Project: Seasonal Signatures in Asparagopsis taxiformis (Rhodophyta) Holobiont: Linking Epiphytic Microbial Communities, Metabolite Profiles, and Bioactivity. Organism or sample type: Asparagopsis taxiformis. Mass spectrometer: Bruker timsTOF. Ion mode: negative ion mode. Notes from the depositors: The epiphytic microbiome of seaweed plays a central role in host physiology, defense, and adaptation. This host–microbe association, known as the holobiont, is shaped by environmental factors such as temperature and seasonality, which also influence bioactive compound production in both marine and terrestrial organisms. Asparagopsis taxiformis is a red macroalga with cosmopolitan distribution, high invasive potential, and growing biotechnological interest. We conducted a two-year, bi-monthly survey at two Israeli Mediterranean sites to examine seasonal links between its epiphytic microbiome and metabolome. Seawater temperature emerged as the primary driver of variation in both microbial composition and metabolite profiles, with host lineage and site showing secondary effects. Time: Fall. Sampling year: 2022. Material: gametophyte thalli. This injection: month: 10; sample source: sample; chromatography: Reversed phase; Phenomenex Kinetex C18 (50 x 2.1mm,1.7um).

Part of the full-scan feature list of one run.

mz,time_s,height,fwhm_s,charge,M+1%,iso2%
898.8180,489,1.2e3,11,-,-,-
327.2911,489,1.2e3,4,-,-,-
734.9288,490,2.5e3,27,-,-,-
657.0119,490,1.2e3,10,-,-,-
812.8515,490,1.1e3,10,-,-,-
784.8838,490,1.1e3,8,-,-,-
138.8753,491,3.1e3,173,-,-,-
628.4947,491,2.3e3,6,-,-,-
419.2842,491,2.0e3,10,-,-,-
684.9288,491,1.3e3,10,-,-,-
215.8381,491,1.2e3,14,-,-,-
624.4984,493,7.7e3,8,-,-,-
622.5005,493,5.5e3,6,-,-,-
626.4958,493,5.5e3,7,-,-,-
620.5021,493,2.3e3,6,-,-,-
732.9292,493,2.3e3,33,-,-,-
814.8544,493,2.0e3,30,-,-,-
330.7443,493,1.2e3,4,-,-,-
768.8829,494,1.5e3,26,-,-,-
669.0349,494,1.3e3,15,-,-,-
763.0188,494,1.1e3,10,-,-,-
770.9017,495,2.5e3,36,-,-,-
732.8965,495,2.1e3,30,-,-,-
748.9633,495,2.1e3,12,-,-,-
738.9723,496,2.3e3,23,-,-,-
603.0476,496,2.0e3,18,-,-,-
221.1550,496,1.8e3,24,-,-,-
818.8901,496,1.8e3,27,-,-,-
786.9173,496,1.7e3,16,-,-,-
830.9074,496,1.6e3,16,-,-,-
345.2474,496,1.6e3,8,-,-,-
772.9008,496,1.5e3,16,-,-,-
794.9457,496,1.5e3,12,-,-,-
816.8565,496,1.3e3,12,-,-,-
260.8417,496,1.3e3,32,-,-,-
698.9586,496,1.2e3,9,-,-,-
784.9208,497,3.1e3,20,-,-,-
740.9700,497,2.4e3,21,-,-,-
704.9959,497,1.7e3,23,-,-,-
626.9980,497,1.7e3,34,-,-,-
208.9084,497,1.5e3,80,-,-,-
750.9522,497,1.3e3,12,-,-,-
505.3539,499,3.3e3,5,-,-,-
778.8817,499,1.4e3,12,-,-,-
345.2833,500,1.9e3,20,-,-,-
498.6510,500,1.6e3,13,-,-,-
828.8774,500,1.5e3,9,-,-,-
662.9740,500,1.4e3,10,-,-,-
655.0167,500,1.3e3,26,-,-,-
826.9192,500,1.3e3,9,-,-,-
780.9161,501,3.4e3,29,-,-,-
748.9453,501,3.1e3,17,-,-,-
443.1418,501,2.3e3,44,-,-,-
840.9373,501,1.5e3,13,-,-,-
337.2388,503,4.0e3,10,-,-,-
702.9957,503,2.8e3,23,-,-,-
816.8909,503,2.7e3,28,-,-,-
860.8395,503,2.3e3,30,-,-,-
792.9468,503,1.3e3,20,-,-,-
826.8677,504,2.5e3,22,-,-,-
824.8668,504,2.1e3,26,-,-,-
535.1702,504,1.9e3,6,-,-,-
720.9881,504,1.7e3,20,-,-,-
184.8638,505,3.5e3,106,-,-,-
862.8402,505,2.9e3,29,-,-,-
764.9346,505,1.9e3,5,-,-,-
706.9261,505,1.6e3,12,-,-,-
690.9943,505,1.4e3,13,-,-,-
806.9739,505,1.2e3,11,-,-,-
303.2336,506,1.8e3,4,-,-,-
431.6891,507,7.5e3,6,-,-,-
429.6913,507,6.3e3,6,-,-,-
433.6871,507,4.9e3,5,-,-,-
708.9605,507,2.8e3,23,-,-,-
796.9474,507,2.5e3,26,-,-,-
674.9843,507,2.1e3,28,-,-,-
312.8229,507,1.6e3,17,-,-,-
733.0069,507,1.5e3,11,-,-,-
744.9229,507,1.4e3,17,-,-,-
465.3131,508,4.2e3,17,-,-,-
672.9851,508,3.4e3,35,-,-,-
760.9710,508,3.2e3,17,-,-,-
710.9618,508,2.8e3,29,-,-,-
756.9084,508,2.7e3,26,-,-,-
718.9920,508,1.4e3,5,-,-,-
892.8333,509,5.7e3,17,1,24,37
810.9261,509,5.6e3,19,-,-,-
844.8474,509,5.1e3,20,-,-,-
824.9422,509,5.0e3,21,-,-,-
812.9231,509,2.9e3,22,-,-,-
639.0244,509,2.6e3,32,-,-,-
804.8933,509,2.6e3,23,-,-,-
511.1116,509,2.3e3,16,-,-,-
706.9424,509,1.3e3,11,-,-,-
342.2657,511,8.2e3,7,-,-,-
846.8447,511,6.5e3,17,1,23,38
716.9347,511,4.1e3,23,-,-,-
872.8518,511,3.9e3,14,-,-,-
343.2683,511,3.8e3,14,-,-,-
752.9100,511,3.7e3,23,-,-,-
